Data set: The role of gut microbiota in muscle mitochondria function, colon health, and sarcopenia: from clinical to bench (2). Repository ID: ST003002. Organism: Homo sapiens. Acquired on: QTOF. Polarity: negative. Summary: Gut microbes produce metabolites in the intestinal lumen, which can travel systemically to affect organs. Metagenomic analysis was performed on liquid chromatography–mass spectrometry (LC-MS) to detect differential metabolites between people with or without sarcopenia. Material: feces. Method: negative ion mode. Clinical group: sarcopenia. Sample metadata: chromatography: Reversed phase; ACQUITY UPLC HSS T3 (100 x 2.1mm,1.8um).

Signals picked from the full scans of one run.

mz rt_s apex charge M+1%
605.884 22 2.3e2 - -
447.917 23 2.8e2 - -
327.920 24 2.7e2 - -
628.871 30 3.2e2 - -
103.977 33 2.9e2 - -
605.884 34 3.0e2 - -
449.033 41 8.0e2 - -
627.013 41 6.3e2 - -
529.036 41 6.1e2 - -
469.027 42 8.0e2 - -
567.005 42 1.0e3 - -
159.966 42 8.6e2 - -
494.956 42 8.2e2 - -
420.972 42 7.3e2 - -
243.095 42 6.8e2 - -
642.988 42 6.7e2 - -
664.981 42 6.3e2 - -
380.925 43 7.4e2 - -
478.903 43 6.6e2 - -
943.277 43 6.5e2 - -
194.989 44 7.7e2 - -
276.937 44 6.9e2 - -
101.002 44 4.9e2 - -
104.036 44 5.9e2 - -
154.062 44 4.8e2 - -
290.860 44 4.1e2 - -
351.055 44 3.5e2 - -
145.062 45 9.7e2 - -
133.015 45 5.1e2 - -
115.003 45 4.2e2 - -
274.885 45 3.6e2 - -
94.981 45 9.0e2 - -
119.948 45 7.1e2 - -
174.088 45 6.9e2 - -
177.040 45 5.5e2 - -
245.042 45 5.2e2 - -
205.041 45 3.3e2 - -
118.051 46 8.9e2 - -
178.021 46 7.0e2 - -
126.002 46 4.4e2 - -
